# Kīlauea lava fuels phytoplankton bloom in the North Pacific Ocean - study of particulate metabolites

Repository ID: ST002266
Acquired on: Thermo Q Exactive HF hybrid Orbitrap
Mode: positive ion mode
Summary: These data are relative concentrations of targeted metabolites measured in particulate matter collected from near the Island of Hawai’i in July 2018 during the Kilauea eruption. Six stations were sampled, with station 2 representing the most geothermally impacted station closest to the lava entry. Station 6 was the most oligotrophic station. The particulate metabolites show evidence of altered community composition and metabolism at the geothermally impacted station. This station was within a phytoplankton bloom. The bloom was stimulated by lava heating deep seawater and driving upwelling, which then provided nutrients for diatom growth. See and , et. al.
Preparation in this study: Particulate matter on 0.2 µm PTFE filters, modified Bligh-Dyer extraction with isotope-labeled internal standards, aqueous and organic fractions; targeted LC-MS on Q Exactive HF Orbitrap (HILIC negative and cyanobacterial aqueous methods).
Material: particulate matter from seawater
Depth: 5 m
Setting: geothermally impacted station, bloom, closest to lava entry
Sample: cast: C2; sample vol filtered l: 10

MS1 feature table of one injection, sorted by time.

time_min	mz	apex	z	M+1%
1.03	352.0565	7.2e4	-	-
1.03	183.9885	6.5e4	-	-
1.03	152.9831	6.3e4	-	-
1.03	151.0753	4.3e4	-	-
1.03	269.1013	5.3e5	-	-
1.03	290.0859	5.0e5	-	-
1.03	291.0699	3.1e5	-	-
1.03	269.0881	3.0e5	-	-
1.03	122.0602	2.4e5	-	-
1.03	101.0601	1.9e5	-	-
1.03	110.5220	1.5e5	-	-
1.03	286.1761	6.7e4	-	-
1.03	262.9127	6.6e4	-	-
1.03	194.0097	5.1e4	-	-
1.03	260.9559	4.9e4	-	-
1.04	244.0238	2.7e5	-	-
1.04	99.0140	7.1e4	-	-
1.04	158.1176	6.2e4	-	-
1.04	222.1158	6.2e4	-	-
1.04	244.9468	4.0e4	-	-
1.04	143.0702	7.6e4	-	-
1.04	332.1818	5.7e4	-	-
1.04	112.0760	5.1e4	-	-
1.04	248.8068	5.1e4	-	-
1.04	113.1076	4.9e4	-	-
1.04	186.1853	4.5e4	-	-
1.04	201.0733	4.2e4	-	-
1.05	153.0408	2.1e5	-	-
1.05	177.0546	1.5e5	-	-
1.05	191.9266	5.9e4	-	-
1.05	161.0184	4.5e4	-	-
1.05	145.9855	4.2e4	-	-
1.05	135.0441	4.0e4	-	-
1.06	240.1805	3.3e5	-	-
1.06	212.1492	1.3e5	-	-
1.06	177.0134	7.0e4	-	-
1.06	301.1396	7.0e4	-	-
1.06	198.9954	5.8e4	-	-
1.06	169.0664	5.6e4	-	-
1.06	173.9597	4.6e4	-	-
1.06	187.0941	2.4e5	-	-
1.06	233.0785	7.3e4	-	-
1.06	120.0659	5.5e4	-	-
1.06	113.0237	4.7e4	-	-
1.06	133.9269	4.4e4	-	-
1.07	231.0839	4.3e5	-	-
1.07	159.0279	2.6e5	-	-
1.07	146.1540	1.3e5	-	-
1.07	182.1037	1.1e5	-	-
1.07	185.0421	1.1e5	-	-
1.07	129.0660	5.1e4	-	-
1.07	212.0230	1.3e5	-	-
1.07	184.0466	1.0e5	-	-
1.07	209.1019	7.7e4	-	-
1.07	138.0428	7.5e4	-	-
1.07	190.0335	7.1e4	-	-
1.07	117.0913	5.4e4	-	-
1.07	203.0764	4.7e4	-	-
1.07	129.0525	4.1e4	-	-
1.07	258.8179	3.9e4	-	-
1.08	196.0455	1.7e5	-	-
1.08	127.0504	1.4e5	-	-
1.08	199.1806	1.2e5	-	-
1.08	135.1016	1.0e5	-	-
1.08	277.1258	9.8e4	-	-
1.08	111.0444	8.2e4	-	-
1.08	219.0539	4.9e4	-	-
1.08	150.0267	4.4e4	-	-
1.08	193.1313	4.2e4	-	-
1.08	257.1860	8.9e4	-	-
1.08	170.9577	5.9e4	-	-
1.09	181.1274	5.4e5	1	13
1.09	164.1009	1.7e5	-	-
1.09	92.5228	7.1e4	-	-
1.09	180.0730	8.7e5	-	-
1.09	168.5650	3.6e5	-	-
1.09	165.0910	2.1e5	-	-
1.09	323.0911	1.3e5	-	-
1.09	160.0228	8.8e4	-	-
1.09	354.0889	7.5e4	-	-
1.09	93.0704	6.2e4	-	-
1.09	167.5484	6.0e4	-	-
1.09	213.2832	5.2e4	-	-
1.09	214.9006	4.8e4	-	-
1.09	124.0396	4.8e4	-	-
1.09	159.4995	4.5e4	-	-
1.10	262.0496	3.2e5	-	-
1.10	306.0810	3.0e5	-	-
1.10	241.1046	1.7e5	-	-
1.10	112.0509	7.3e4	-	-
1.10	246.1449	6.1e4	-	-
1.10	163.0753	5.5e4	-	-
1.10	289.0842	4.9e4	-	-
1.10	196.0169	4.8e4	-	-
1.10	179.0679	4.0e4	-	-
1.10	164.0567	8.7e5	-	-
1.10	237.0749	1.5e5	-	-
1.10	186.0387	1.3e5	-	-
1.10	219.1340	1.1e5	-	-
1.10	217.1546	7.3e4	-	-
1.10	99.0140	7.2e4	-	-
1.10	253.1183	6.3e4	-	-
1.10	101.0714	5.5e4	-	-
1.10	331.0729	5.1e4	-	-
1.10	144.0656	4.2e4	-	-
1.11	94.5472	2.5e5	-	-
1.11	189.1234	1.4e5	-	-
1.11	181.0717	1.4e5	-	-
1.11	296.1136	1.3e5	-	-
1.11	180.5747	1.2e5	-	-
1.11	294.1813	6.6e4	-	-
1.11	298.0897	5.9e4	-	-
1.11	159.5597	5.8e4	-	-
1.11	161.0961	5.4e4	-	-
1.11	183.9882	5.1e4	-	-
1.11	167.0683	4.7e4	-	-
1.11	94.5466	3.8e5	-	-
1.11	182.0812	7.4e4	-	-
1.11	157.0859	7.3e4	-	-
1.11	118.9915	4.4e4	-	-
1.11	170.9936	4.3e4	-	-
1.12	127.1249	3.0e5	-	-
1.12	173.1302	2.6e5	-	-
1.12	276.1079	1.0e5	-	-
1.12	218.1750	7.7e4	-	-
1.12	109.0922	6.8e4	-	-
1.12	214.0639	5.3e4	-	-
1.12	163.0187	4.3e4	-	-
1.13	170.9609	6.1e4	-	-
1.13	318.1661	5.5e4	-	-
1.13	217.9538	5.2e4	-	-
1.13	239.0890	4.6e4	-	-
1.13	239.9167	4.5e4	-	-
1.13	103.0546	2.9e5	-	-
1.13	149.0598	8.2e4	-	-
1.13	247.1289	5.4e4	-	-
1.13	185.9420	5.1e4	-	-
1.13	135.0441	4.8e4	-	-
1.13	257.9771	4.7e4	-	-
1.13	176.9916	4.0e4	-	-
1.13	167.0702	3.9e4	-	-
1.13	200.0076	3.8e4	-	-
1.13	273.1268	3.7e4	-	-
1.14	122.0602	2.0e5	-	-
1.14	228.0477	9.7e4	-	-
1.14	206.1387	9.4e4	-	-
1.14	143.0703	8.9e4	-	-
1.14	188.0555	6.2e4	-	-
1.14	106.0655	5.1e4	-	-
1.14	219.9291	3.9e4	-	-
1.14	298.0420	3.8e4	-	-
1.15	165.0910	2.9e5	-	-
1.15	230.0594	7.5e4	-	-
1.15	107.0495	6.0e4	-	-
1.15	200.1281	5.7e4	-	-
1.15	214.1152	5.7e4	-	-
1.15	172.9962	5.3e4	-	-
1.15	184.1048	4.8e4	-	-
1.15	179.1284	4.5e4	-	-
1.15	119.0858	2.3e5	-	-
1.15	260.1605	8.1e4	-	-
1.15	250.0935	6.7e4	-	-
1.15	133.9269	4.9e4	-	-
1.15	173.9591	4.4e4	-	-
1.16	147.0805	1.3e5	-	-
1.16	176.9522	3.8e4	-	-
1.16	285.1445	3.8e5	1	18
1.16	165.0910	3.1e5	-	-
1.16	162.0775	1.1e5	-	-
1.16	112.0760	5.1e4	-	-
1.16	125.0711	4.3e4	-	-
1.16	181.9882	3.8e4	-	-
1.17	223.0940	6.5e5	1	9
1.17	183.1016	3.9e5	-	-
1.17	153.0738	6.2e4	-	-
1.17	233.1495	6.2e4	-	-
1.17	97.0081	5.7e4	-	-
1.17	200.9912	4.7e4	-	-
1.17	369.0506	4.7e4	-	-
1.17	161.0597	4.3e4	-	-
1.17	293.9615	3.9e4	-	-
1.17	203.1390	1.6e5	-	-
1.17	99.0140	7.2e4	-	-
1.17	97.0289	5.3e4	-	-
1.17	117.0701	5.1e4	-	-
1.17	153.0546	4.9e4	-	-
1.17	195.1017	4.9e4	-	-
1.17	217.8943	3.9e4	-	-
1.18	151.9374	9.1e4	-	-
1.18	147.9897	5.8e4	-	-
1.18	253.1065	4.7e4	-	-
1.18	123.0806	1.1e5	-	-
1.18	187.0941	7.1e4	-	-
1.19	148.9771	6.2e5	-	-
1.19	219.0474	4.7e5	-	-
1.19	110.5220	1.3e5	-	-
1.19	236.9853	1.2e5	-	-
1.19	238.0673	6.5e4	-	-
1.19	169.5637	6.1e4	-	-
1.19	135.0805	5.6e4	-	-
1.19	113.1076	4.1e4	-	-
1.19	264.0470	4.0e4	-	-
1.20	239.9666	4.4e4	-	-
1.20	189.9591	1.7e5	-	-
1.20	119.0606	9.3e4	-	-
1.21	131.9299	1.5e5	-	-
1.21	195.9588	1.4e5	-	-
1.21	181.0971	9.9e4	-	-
1.21	140.5337	5.6e4	-	-
1.21	129.0547	4.8e4	-	-
1.21	125.9643	4.2e4	-	-
1.21	294.1447	4.1e4	-	-
1.21	193.9238	3.9e4	-	-
1.21	180.1594	2.1e5	-	-
1.21	216.0959	1.6e5	-	-
1.21	117.0913	1.6e5	-	-
1.21	171.1015	6.8e4	-	-
1.21	252.0456	6.6e4	-	-
1.21	121.1014	5.7e4	-	-
1.21	250.8038	4.1e4	-	-
1.22	149.9404	2.9e5	-	-
1.22	216.0937	1.2e5	-	-
1.22	170.0270	8.7e4	-	-
1.22	152.1281	7.4e4	-	-
1.22	194.1226	6.0e4	-	-
1.22	203.0764	5.2e4	-	-
1.22	176.9274	4.2e4	-	-
1.22	241.0294	4.1e4	-	-
1.22	118.9915	3.7e4	-	-
1.22	90.9482	1.0e5	-	-
1.22	322.1874	8.3e4	-	-
1.22	99.0141	7.2e4	-	-
1.22	213.9694	7.1e4	-	-
1.22	332.1816	4.0e4	-	-
1.22	243.1340	4.0e4	-	-
1.23	137.0458	3.3e5	-	-
1.23	122.0603	1.7e5	-	-
1.23	179.9812	6.3e4	-	-
1.23	211.0616	5.1e4	-	-
1.23	232.1197	4.9e4	-	-
1.23	108.5179	3.8e4	-	-
1.24	186.9563	5.3e5	-	-
1.24	297.1921	6.6e4	-	-
1.24	125.9612	6.5e4	-	-
1.24	183.9885	5.7e4	-	-
1.24	169.0666	4.8e4	-	-
1.24	246.1700	2.1e5	-	-
1.24	159.9648	6.4e4	-	-
1.24	130.0235	4.5e4	-	-
1.24	195.1017	4.2e4	-	-
1.25	159.9692	4.3e5	-	-
1.25	165.0911	3.0e5	-	-
1.25	171.0628	7.7e4	-	-
1.25	135.9454	4.2e4	-	-
1.26	210.0584	4.0e5	-	-
1.26	313.2234	7.4e4	-	-
1.26	184.5399	5.5e4	-	-
1.26	157.0472	5.0e4	-	-
1.26	149.0809	3.9e4	-	-
1.26	99.0139	6.4e4	-	-
1.26	149.0450	4.9e4	-	-
1.26	239.1027	4.1e4	-	-
1.27	301.1151	3.6e5	-	-
1.27	100.5104	1.2e5	-	-
1.27	162.0913	8.1e4	-	-
1.27	107.9508	4.9e4	-	-
1.27	167.0696	4.2e4	-	-
1.27	260.1508	4.1e4	-	-
1.27	137.0961	1.5e5	-	-
1.27	162.0074	1.4e5	-	-
1.27	155.1066	1.3e5	-	-
1.27	161.0961	4.1e4	-	-
1.27	283.1264	4.0e4	-	-
1.27	193.1314	4.0e4	-	-
1.28	261.1445	3.6e5	1	11
1.28	110.5220	1.2e5	-	-
1.28	296.6057	8.8e4	-	-
1.28	197.1223	8.6e4	-	-
1.28	135.0442	5.4e4	-	-
1.28	180.1195	5.2e4	-	-
1.28	131.9744	8.4e5	-	-
1.28	146.9613	1.5e5	-	-
1.28	220.0507	6.1e4	-	-
1.29	141.9587	4.2e5	-	-
1.29	183.1016	3.8e5	-	-
1.29	191.9561	5.8e4	-	-
1.29	213.2832	5.2e4	-	-
1.29	167.0699	3.8e4	-	-
1.29	130.9665	3.4e5	-	-
1.29	116.9722	8.5e4	-	-
1.29	98.0605	6.5e4	-	-
1.30	125.0963	2.1e5	-	-
1.30	141.9835	8.8e4	-	-
1.30	143.1067	3.3e5	-	-
1.30	183.0992	2.8e5	-	-
1.30	166.9431	7.7e4	-	-
1.31	256.1755	7.5e5	1	10
1.31	284.2068	6.6e5	1	12
1.31	114.9718	2.5e5	-	-
1.31	174.9567	1.1e5	-	-
1.31	99.0141	7.8e4	-	-
1.31	277.1048	7.6e4	-	-
1.31	222.6088	6.1e4	-	-
1.31	253.1184	4.7e4	-	-
1.32	173.9594	4.1e4	-	-
1.32	223.0636	4.0e4	-	-
1.32	140.9958	3.9e4	-	-
1.32	158.0812	3.9e4	-	-
1.33	201.1098	3.4e5	-	-
1.33	253.1480	1.3e5	-	-
1.33	231.1202	6.2e4	-	-
1.33	152.0567	8.7e5	1	5
1.33	253.1282	9.4e4	-	-
1.33	290.0859	5.7e4	-	-
1.34	194.1288	3.8e5	-	-
1.34	275.1101	2.9e5	-	-
1.34	268.1041	2.8e5	-	-
1.34	178.1226	2.3e5	-	-
1.34	223.1077	1.3e5	-	-
1.34	270.1549	8.8e4	-	-
1.34	183.9882	6.4e4	-	-
1.34	180.5747	6.3e4	-	-
1.34	298.1860	5.2e4	-	-
1.34	310.1397	5.2e4	-	-
1.34	428.7482	4.6e4	-	-
1.34	321.1521	4.1e4	-	-
1.35	110.5220	1.4e5	-	-
1.35	95.5460	4.5e4	-	-
1.35	214.9000	3.8e4	-	-
1.35	284.0990	1.2e5	-	-
1.35	142.0975	5.4e4	-	-
1.35	174.9766	4.3e4	-	-
1.36	232.1544	1.8e5	-	-
1.36	141.9835	9.2e4	-	-
1.36	116.0167	6.6e4	-	-
1.36	111.0920	4.0e4	-	-
1.36	150.0852	2.8e5	1	16
1.36	234.0675	1.4e5	-	-
1.36	212.0856	5.2e4	-	-
1.38	178.0863	5.5e5	1	9
1.38	127.0504	1.8e5	-	-
1.38	208.1333	8.8e4	-	-
1.38	265.0795	7.5e4	-	-
1.38	183.0364	3.8e4	-	-
1.39	178.0723	2.0e5	-	-
1.39	105.0703	6.5e4	-	-
1.39	200.9912	5.4e4	-	-
1.39	183.9883	6.2e4	-	-
1.39	216.9396	4.1e4	-	-
1.40	99.0140	7.5e4	-	-
1.40	180.5747	5.4e4	-	-
1.40	237.1234	5.1e4	-	-
1.40	94.5461	2.2e5	-	-
1.40	129.0547	4.5e4	-	-
1.41	110.5220	1.7e5	-	-
1.41	173.9582	4.0e4	-	-
1.41	174.9534	3.0e5	-	-
1.41	176.9521	3.8e4	-	-
1.42	226.0385	8.2e4	-	-
1.42	210.0612	6.4e4	-	-
1.42	372.7163	5.0e4	-	-
1.42	201.1121	4.9e4	-	-
1.42	97.0289	3.8e4	-	-
1.42	239.1754	4.7e5	1	13
1.42	134.0363	3.9e4	-	-
1.43	117.1025	6.9e4	-	-
1.43	379.6335	6.5e4	-	-
1.44	99.0140	7.8e4	-	-
1.44	141.9835	7.3e4	-	-
1.44	156.9661	1.2e5	-	-
1.44	311.2078	5.8e4	-	-
1.44	160.0226	5.6e4	-	-
1.45	94.5463	2.5e5	-	-
1.45	220.0830	7.4e4	-	-
1.45	234.9471	6.5e4	-	-
1.45	222.6101	4.9e4	-	-
1.45	130.0652	4.5e4	-	-
1.46	247.1666	3.0e5	1	14
1.46	200.9905	6.0e4	-	-
1.46	250.0934	4.8e4	-	-
1.46	103.0323	4.2e4	-	-
1.46	184.9610	4.1e4	-	-
1.47	94.5465	2.1e5	-	-
1.47	246.0366	7.5e4	-	-
1.47	226.1437	3.9e5	1	13
1.47	230.0594	1.6e5	-	-
1.47	241.6579	5.6e4	-	-
1.47	172.9962	4.1e4	-	-
1.48	157.0859	9.5e4	-	-
1.48	124.0871	9.1e4	-	-
1.48	200.9909	5.6e4	-	-
1.49	111.5222	5.8e4	-	-
1.50	403.1211	6.5e4	-	-
1.50	181.0835	6.0e4	-	-
1.50	99.5127	2.4e5	-	-
1.50	107.9508	4.2e4	-	-
1.50	161.9695	3.8e4	-	-
1.51	229.1547	1.2e5	-	-
1.51	94.5462	2.2e5	-	-
1.52	180.5747	6.9e4	-	-
